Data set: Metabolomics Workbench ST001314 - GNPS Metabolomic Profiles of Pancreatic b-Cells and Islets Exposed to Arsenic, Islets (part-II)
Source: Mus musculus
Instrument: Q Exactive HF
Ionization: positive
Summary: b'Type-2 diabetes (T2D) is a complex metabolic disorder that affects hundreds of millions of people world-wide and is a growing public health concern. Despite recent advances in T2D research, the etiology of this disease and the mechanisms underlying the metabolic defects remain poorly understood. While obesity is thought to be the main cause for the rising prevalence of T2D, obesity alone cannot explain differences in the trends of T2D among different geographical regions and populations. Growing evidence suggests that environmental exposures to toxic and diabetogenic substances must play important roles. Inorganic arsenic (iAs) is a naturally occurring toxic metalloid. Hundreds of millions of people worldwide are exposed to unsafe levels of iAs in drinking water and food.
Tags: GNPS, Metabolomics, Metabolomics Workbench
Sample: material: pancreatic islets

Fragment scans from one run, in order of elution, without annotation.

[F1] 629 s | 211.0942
Product m/z,I(rel)
56.962,0.051
80.948,0.142
84.959,0.188
86.955,0.099
104.964,0.078
123.042,0.109
132.903,0.100
132.959,0.108
150.968,0.156
151.110,0.069
153.055,0.239
165.005,0.081
178.991,0.062
179.103,0.155
180.135,0.098
181.050,0.278
182.983,0.067
193.122,0.072
196.997,0.158
211.092,1.000

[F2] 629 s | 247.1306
Product m/z,I(rel)
84.959,0.099
113.070,0.017
158.928,0.117
166.050,0.026
168.922,0.018
175.065,0.020
176.938,0.070
182.902,0.085
182.937,0.016
183.912,0.031
184.912,0.058
185.909,0.026
186.925,0.046
189.016,0.036
200.945,0.059
202.923,0.025
203.032,0.027
204.933,0.084
214.917,0.030
214.960,0.020
215.093,0.017
218.954,0.044
219.023,0.060
219.093,0.024
222.943,0.025
232.927,0.214
233.043,0.054
247.130,1.000

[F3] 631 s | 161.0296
Product m/z,I(rel)
83.930,0.027
86.060,0.024
88.021,0.029
96.938,0.195
97.004,0.033
103.939,0.032
105.003,0.029
113.019,0.149
114.948,0.128
115.015,1.000
116.052,0.028
116.965,0.040
119.016,0.077
119.951,0.029
127.035,0.413
129.030,0.931
130.943,0.026
130.981,0.027
131.951,0.022
132.959,0.200
133.025,0.194
133.063,0.057
137.030,0.029
146.971,0.159
146.993,0.073
147.016,0.091
147.041,0.117
159.013,0.163

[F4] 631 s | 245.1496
Product m/z,I(rel)
55.935,0.018
84.960,0.051
157.097,0.104
167.918,0.019
168.925,0.030
168.977,0.020
181.934,0.028
183.912,0.486
185.928,0.062
186.935,0.025
198.986,0.073
199.023,0.020
199.944,0.140
201.923,0.250
203.938,0.120
212.948,0.023
212.999,0.022
213.040,0.031
213.084,0.018
213.959,0.134
217.034,0.038
217.954,0.312
219.934,0.081
227.974,0.024
230.956,0.024
231.051,0.058
231.970,0.157
245.151,1.000

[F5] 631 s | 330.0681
Product m/z,I(rel)
62.886,0.021
84.960,0.861
98.984,0.218
102.970,0.103
174.993,0.039
186.227,0.021
270.050,0.070
287.889,0.035
288.056,0.241
298.044,0.199
306.069,0.043
315.888,0.091
316.052,1.000
316.117,0.026
317.056,0.033
330.065,0.095

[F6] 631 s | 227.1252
Product m/z,I(rel)
84.960,0.490
90.977,1.000
107.084,0.054
130.906,0.151
131.906,0.087
134.959,0.187
148.921,0.055
150.967,0.047
158.963,0.115
159.014,0.066
167.108,0.073
168.925,0.109
172.830,0.054
180.968,0.158
182.991,0.219
184.979,0.060
185.928,0.112
186.936,0.154
195.099,0.225
203.938,0.214
209.114,0.073
212.945,0.103
213.005,0.112
227.127,0.877

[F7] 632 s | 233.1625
Product m/z,I(rel)
60.081,0.023
84.960,0.030
129.053,0.012
145.102,0.011
156.992,0.015
171.007,0.021
172.950,0.024
173.013,0.010
175.001,0.049
182.902,0.013
186.965,0.017
186.999,0.022
187.032,0.014
189.017,0.093
190.958,0.019
190.994,0.013
201.017,0.062
201.076,0.021
204.970,0.020
205.010,0.146
206.008,0.014
219.028,0.318
219.068,0.007
220.029,0.022
233.162,1.000

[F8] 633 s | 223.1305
Product m/z,I(rel)
84.960,0.369
90.949,0.078
102.969,0.062
104.950,0.063
105.935,0.125
119.002,0.073
123.946,0.060
127.957,0.122
145.017,0.078
145.966,0.493
149.023,0.102
149.962,0.181
159.983,0.091
162.997,0.100
163.028,0.233
163.977,0.412
165.089,0.066
165.956,0.067
167.971,0.105
177.963,0.365
178.000,0.218
181.990,0.108
191.024,0.180
191.103,0.198
191.976,0.063
195.975,0.102
208.955,0.066
223.133,1.000

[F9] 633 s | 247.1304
Product m/z,I(rel)
84.960,0.238
111.081,0.103
113.070,0.053
158.928,0.238
176.940,0.157
182.903,0.189
183.911,0.077
184.913,0.132
186.927,0.113
189.017,0.101
200.948,0.113
201.015,0.052
202.924,0.085
203.032,0.065
204.934,0.255
214.918,0.066
214.963,0.064
215.032,0.054
218.953,0.118
219.026,0.173
219.093,0.091
219.950,0.061
220.938,0.067
222.945,0.071
232.928,0.555
232.974,0.069
233.044,0.251
247.130,1.000

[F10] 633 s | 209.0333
Product m/z,I(rel)
84.960,1.000
98.987,0.044
100.959,0.025
102.970,0.138
116.998,0.023
120.980,0.033
144.990,0.084
149.012,0.023
162.997,0.252
177.008,0.048
181.005,0.035

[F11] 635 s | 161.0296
Product m/z,I(rel)
86.993,0.025
88.021,0.036
96.937,0.198
97.004,0.041
102.948,0.025
103.939,0.023
113.019,0.157
114.948,0.129
115.014,1.000
116.053,0.030
116.966,0.033
119.019,0.053
119.951,0.028
121.950,0.025
127.034,0.439
128.964,0.024
129.030,0.900
130.943,0.034
130.982,0.029
132.958,0.183
133.025,0.202
133.065,0.034
137.029,0.025
146.971,0.174
146.993,0.068
147.017,0.095
147.041,0.105
159.013,0.163

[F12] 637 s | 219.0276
Product m/z,I(rel)
53.039,0.030
84.959,0.068
95.049,0.020
141.000,0.098
156.991,0.039
163.110,0.020
172.986,0.046
173.015,0.021
175.002,0.141
187.001,0.149
189.016,0.024
190.994,0.161
191.058,0.024
200.923,0.029
203.143,0.037
205.012,1.000
205.130,0.023
206.012,0.034

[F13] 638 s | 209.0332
Product m/z,I(rel)
84.960,1.000
98.986,0.045
100.958,0.026
102.970,0.147
116.998,0.023
120.981,0.034
144.990,0.088
149.012,0.023
162.997,0.261
177.009,0.047
181.004,0.040

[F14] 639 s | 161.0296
Product m/z,I(rel)
83.930,0.028
86.060,0.023
88.021,0.038
96.938,0.182
97.005,0.035
102.948,0.030
103.940,0.025
113.019,0.152
114.948,0.141
115.014,1.000
116.053,0.023
116.965,0.038
119.016,0.066
119.951,0.036
127.034,0.433
128.965,0.028
129.030,0.943
130.943,0.028
130.982,0.024
132.958,0.210
133.025,0.188
133.065,0.036
137.031,0.030
146.971,0.175
146.994,0.058
147.016,0.108
147.042,0.135
159.013,0.140

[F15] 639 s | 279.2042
Product m/z,I(rel)
80.948,0.015
84.960,0.082
149.023,0.042
158.928,0.087
176.938,0.045
186.922,0.058
194.948,0.010
204.932,0.059
205.000,0.008
214.917,0.057
215.066,0.009
222.944,0.019
232.872,0.007
232.927,0.321
232.981,0.009
233.075,0.017
233.931,0.012
235.014,0.010
246.945,0.033
247.007,0.007
247.090,0.017
250.938,0.166
250.994,0.010
251.942,0.011
264.954,0.019
265.031,0.007
265.102,0.082
279.205,1.000

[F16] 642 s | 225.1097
Product m/z,I(rel)
84.960,0.112
116.964,0.040
132.903,0.139
132.959,0.051
146.968,0.057
150.967,0.045
160.953,0.052
164.979,0.067
178.966,0.068
193.086,0.039
193.126,0.113
210.952,0.125
225.108,1.000

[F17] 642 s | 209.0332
Product m/z,I(rel)
84.960,1.000
98.987,0.047
100.958,0.023
102.970,0.145
116.997,0.027
120.981,0.039
144.990,0.081
149.012,0.030
162.959,0.022
162.997,0.258
177.009,0.046
181.005,0.042

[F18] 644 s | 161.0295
Product m/z,I(rel)
83.929,0.023
86.992,0.024
88.021,0.039
96.937,0.191
97.004,0.039
102.948,0.028
105.003,0.022
113.019,0.149
114.948,0.136
115.014,0.993
116.052,0.026
116.965,0.041
119.015,0.071
119.951,0.041
121.950,0.029
127.034,0.438
128.964,0.027
129.030,1.000
130.981,0.025
132.958,0.200
133.025,0.199
133.063,0.058
137.030,0.029
146.971,0.177
146.993,0.068
147.016,0.098
147.041,0.126
159.013,0.140

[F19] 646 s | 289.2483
Product m/z,I(rel)
60.081,1.000
84.960,0.079
90.977,0.198
200.920,0.022
220.935,0.112
224.919,0.048
229.113,0.042
242.929,0.305
243.090,0.036
243.932,0.022
256.946,0.035
257.107,0.112
260.941,0.074
275.061,0.021

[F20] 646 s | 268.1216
Product m/z,I(rel)
84.960,0.133
90.977,0.152
222.899,0.072
222.977,0.053
236.163,0.161
240.912,0.185
242.141,0.048
250.111,0.089
253.917,0.051
268.123,1.000

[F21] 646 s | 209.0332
Product m/z,I(rel)
84.960,1.000
98.987,0.049
100.959,0.031
102.970,0.160
116.998,0.030
120.981,0.042
144.990,0.079
149.012,0.026
162.959,0.025
162.998,0.259
177.009,0.052
181.005,0.033

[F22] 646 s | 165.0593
Product m/z,I(rel)
84.960,1.000
91.939,0.021
102.970,0.100
104.948,0.088
104.964,0.023
105.965,0.024
106.964,0.087
116.986,0.075
120.020,0.085
120.981,0.023
121.017,0.045
134.996,0.051
149.132,0.021

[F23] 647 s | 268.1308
Product m/z,I(rel)
84.959,0.757
90.977,0.717
222.898,0.545
223.113,0.276
236.161,1.000
240.131,0.261
240.910,0.912
250.112,0.614
253.915,0.456
255.090,0.307
260.156,0.245

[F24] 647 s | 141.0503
Product m/z,I(rel)
74.096,0.065
75.100,0.119
82.947,0.100
95.009,0.061
96.962,0.119
97.039,0.048
99.003,0.065
113.019,0.992
123.056,0.068
127.013,0.051
127.034,1.000

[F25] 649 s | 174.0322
Product m/z,I(rel)
80.945,0.026
81.945,0.039
84.944,0.030
88.021,0.024
98.959,0.259
114.964,0.075
116.966,0.059
117.966,0.071
118.065,0.035
118.963,0.042
130.982,0.056
131.981,0.094
132.081,0.134
132.978,0.052
142.004,0.022
142.950,0.059
144.080,0.021
145.088,0.030
145.997,0.073
146.995,0.030
157.998,0.070
159.014,0.122
159.104,0.038
160.014,1.000
160.963,0.068
161.010,0.405
174.033,0.065

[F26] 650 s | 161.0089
Product m/z,I(rel)
88.021,0.034
95.008,0.024
96.938,0.171
97.004,0.035
102.948,0.028
105.003,0.031
113.019,0.153
114.948,0.121
115.015,1.000
116.965,0.039
119.017,0.070
119.085,0.025
119.951,0.043
121.950,0.026
127.035,0.427
128.964,0.028
129.030,0.921
130.943,0.027
130.981,0.023
132.959,0.195
133.025,0.191
133.063,0.047
137.029,0.027
146.971,0.148
146.993,0.066
147.016,0.083
147.041,0.131
159.013,0.137

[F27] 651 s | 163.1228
Product m/z,I(rel)
56.943,0.145
68.982,0.168
72.937,0.194
74.953,0.259
86.953,0.139
86.993,0.073
88.932,0.037
88.968,0.701
90.948,0.133
100.932,0.087
101.008,0.415
102.010,0.047
102.948,0.083
104.963,1.000
106.979,0.030
118.943,0.183
118.979,0.044
119.019,0.676
120.021,0.077
122.973,0.082
132.904,0.024
132.958,0.434
132.980,0.021
133.034,0.025
136.953,0.025
137.029,0.064
150.969,0.196

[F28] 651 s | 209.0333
Product m/z,I(rel)
84.960,1.000
98.986,0.037
100.958,0.024
102.970,0.127
120.981,0.024
135.080,0.142
144.984,0.093
162.959,0.025
162.996,0.222
177.008,0.039
181.008,0.026

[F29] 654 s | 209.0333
Product m/z,I(rel)
84.960,1.000
98.987,0.046
100.958,0.030
102.970,0.119
120.982,0.021
135.080,0.023
144.990,0.090
149.013,0.021
162.960,0.024
162.996,0.226
177.008,0.036
181.003,0.032

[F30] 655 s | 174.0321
Product m/z,I(rel)
80.944,0.025
81.945,0.036
84.944,0.026
88.020,0.020
98.959,0.246
114.964,0.080
116.966,0.063
117.966,0.074
118.065,0.040
118.964,0.041
122.008,0.022
130.982,0.056
131.982,0.101
132.081,0.154
132.978,0.050
142.003,0.024
142.949,0.044
144.997,0.021
145.088,0.026
145.998,0.073
146.995,0.030
157.998,0.058
159.015,0.124
159.104,0.048
160.014,1.000
160.962,0.081
161.010,0.389
174.032,0.083

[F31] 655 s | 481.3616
Product m/z,I(rel)
236.162,0.993
237.165,0.062
268.188,1.000
269.192,0.080
416.085,0.023

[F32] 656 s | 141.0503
Product m/z,I(rel)
75.099,0.058
82.947,0.083
95.008,0.077
95.084,0.070
96.962,0.103
98.943,0.049
111.023,0.043
113.019,0.945
123.054,0.067
127.034,1.000
130.872,0.042

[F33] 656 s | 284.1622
Product m/z,I(rel)
84.960,0.059
238.948,0.041
240.126,0.021
250.113,0.039
252.126,0.149
256.883,0.039
268.121,0.086
270.137,1.000
271.141,0.048
274.170,0.033
284.158,0.180

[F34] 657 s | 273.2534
Product m/z,I(rel)
60.081,1.000
84.960,0.137
95.086,0.037
181.863,0.036
182.942,0.075
183.911,0.161
200.917,0.100
201.922,0.098
202.910,0.209
211.944,0.039
213.080,0.133
219.929,0.038
220.921,0.056
227.936,0.067
230.906,0.080
231.092,0.138
258.900,0.279
259.081,0.133
259.902,0.041
260.112,0.036

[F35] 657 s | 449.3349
Product m/z,I(rel)
60.081,0.033
236.162,1.000
237.165,0.066
415.932,0.041

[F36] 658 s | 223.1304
Product m/z,I(rel)
84.960,0.322
90.948,0.076
104.950,0.058
105.934,0.086
107.085,0.079
119.001,0.053
127.956,0.141
145.017,0.067
145.967,0.420
149.025,0.112
149.961,0.174
159.982,0.125
162.996,0.088
163.028,0.222
163.976,0.477
167.971,0.110
177.963,0.391
177.994,0.194
181.989,0.109
191.023,0.230
191.104,0.197
191.977,0.111
205.160,0.054
208.955,0.055
209.102,0.074
223.133,1.000

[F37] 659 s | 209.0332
Product m/z,I(rel)
84.960,1.000
98.987,0.044
100.958,0.024
102.970,0.148
120.980,0.033
144.985,0.076
149.012,0.023
162.997,0.264
177.008,0.057
181.005,0.035

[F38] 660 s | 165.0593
Product m/z,I(rel)
84.960,1.000
91.939,0.022
102.970,0.145
104.948,0.093
104.963,0.027
105.965,0.029
106.964,0.098
116.986,0.068
120.020,0.107
120.981,0.046
121.016,0.053
134.996,0.075
138.030,0.023
152.969,0.024

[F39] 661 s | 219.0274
Product m/z,I(rel)
53.039,0.023
84.960,0.053
141.002,0.090
156.991,0.030
172.986,0.046
173.014,0.025
175.002,0.161
187.000,0.149
189.016,0.030
190.995,0.178
191.061,0.034
201.017,0.020
203.144,0.039
205.012,1.000
205.055,0.037
206.017,0.021
219.027,0.099

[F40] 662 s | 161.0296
Product m/z,I(rel)
86.993,0.025
88.021,0.041
96.937,0.204
97.003,0.037
102.948,0.027
103.939,0.030
105.003,0.030
113.019,0.143
114.948,0.129
115.014,1.000
116.966,0.035
119.016,0.074
119.086,0.025
119.951,0.043
127.034,0.438
128.964,0.024
129.030,0.938
130.943,0.031
130.982,0.021
132.958,0.218
133.025,0.200
133.062,0.037
137.030,0.028
146.971,0.167
146.993,0.041
147.016,0.092
147.041,0.120
159.013,0.120

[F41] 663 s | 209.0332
Product m/z,I(rel)
84.960,1.000
98.986,0.046
100.958,0.030
102.970,0.146
120.981,0.037
144.985,0.073
149.012,0.025
162.960,0.020
162.997,0.262
177.009,0.046
181.003,0.034

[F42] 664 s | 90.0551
Product m/z,I(rel)
72.081,1.000
90.055,0.230

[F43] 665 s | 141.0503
Product m/z,I(rel)
75.100,0.047
82.947,0.057
95.009,0.067
96.962,0.145
99.003,0.040
113.019,0.853
123.056,0.055
127.034,1.000

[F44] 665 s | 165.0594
Product m/z,I(rel)
84.960,1.000
91.939,0.024
102.970,0.165
104.948,0.102
104.963,0.029
105.965,0.029
106.964,0.103
116.986,0.067
120.020,0.107
120.981,0.056
121.016,0.053
134.996,0.076
138.030,0.027
152.969,0.025

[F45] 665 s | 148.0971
Product m/z,I(rel)
84.960,1.000
88.076,0.034
102.970,0.156
116.986,0.026
120.981,0.041

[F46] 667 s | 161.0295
Product m/z,I(rel)
83.930,0.021
86.993,0.023
88.021,0.030
96.938,0.171
97.005,0.032
102.948,0.023
103.939,0.026
105.003,0.025
113.019,0.149
114.948,0.113
115.014,1.000
116.052,0.028
116.965,0.035
118.942,0.023
119.016,0.070
119.085,0.022
119.951,0.036
127.034,0.449
128.964,0.027
129.030,0.964
132.959,0.179
133.025,0.209
133.062,0.037
146.971,0.160
146.993,0.041
147.016,0.080
147.041,0.123
159.013,0.114

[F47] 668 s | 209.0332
Product m/z,I(rel)
84.960,1.000
98.987,0.049
100.958,0.025
102.970,0.135
117.001,0.022
120.981,0.034
144.989,0.077
149.011,0.023
162.959,0.022
162.996,0.252
177.009,0.048
181.004,0.037

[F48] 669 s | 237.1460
Product m/z,I(rel)
84.959,0.062
90.977,0.051
95.087,0.011
111.064,0.010
144.994,0.020
163.002,0.028
174.954,0.027
177.011,0.011
177.088,0.012
179.108,0.026
190.953,0.039
190.997,0.099
192.965,0.111
204.966,0.054
205.013,0.069
205.078,0.022
205.121,0.013
206.981,0.023
208.960,0.083
209.061,0.019
218.981,0.020
219.097,0.014
222.975,0.172
223.977,0.020
237.148,1.000

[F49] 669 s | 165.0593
Product m/z,I(rel)
84.960,1.000
91.939,0.021
102.970,0.149
104.948,0.098
104.964,0.025
105.965,0.028
106.964,0.094
116.986,0.066
120.020,0.110
120.981,0.047
121.016,0.055
134.996,0.074
138.030,0.026
152.969,0.023

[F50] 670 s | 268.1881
Product m/z,I(rel)
57.892,0.021
84.959,0.095
90.976,0.073
133.179,0.026
204.889,0.024
222.901,0.065
222.974,0.031
236.162,0.480
237.162,0.025
240.911,0.127
253.918,0.034
268.188,1.000

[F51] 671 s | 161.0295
Product m/z,I(rel)
88.021,0.030
96.938,0.169
97.004,0.037
102.948,0.023
113.019,0.142
114.948,0.109
115.014,1.000
116.966,0.029
119.016,0.058
119.085,0.020
119.952,0.034
121.950,0.020
127.034,0.425
128.963,0.024
129.030,0.942
130.943,0.027
132.959,0.190
133.025,0.210
133.065,0.031
137.030,0.026
146.971,0.141
146.993,0.026
147.016,0.081
147.040,0.119
159.013,0.097
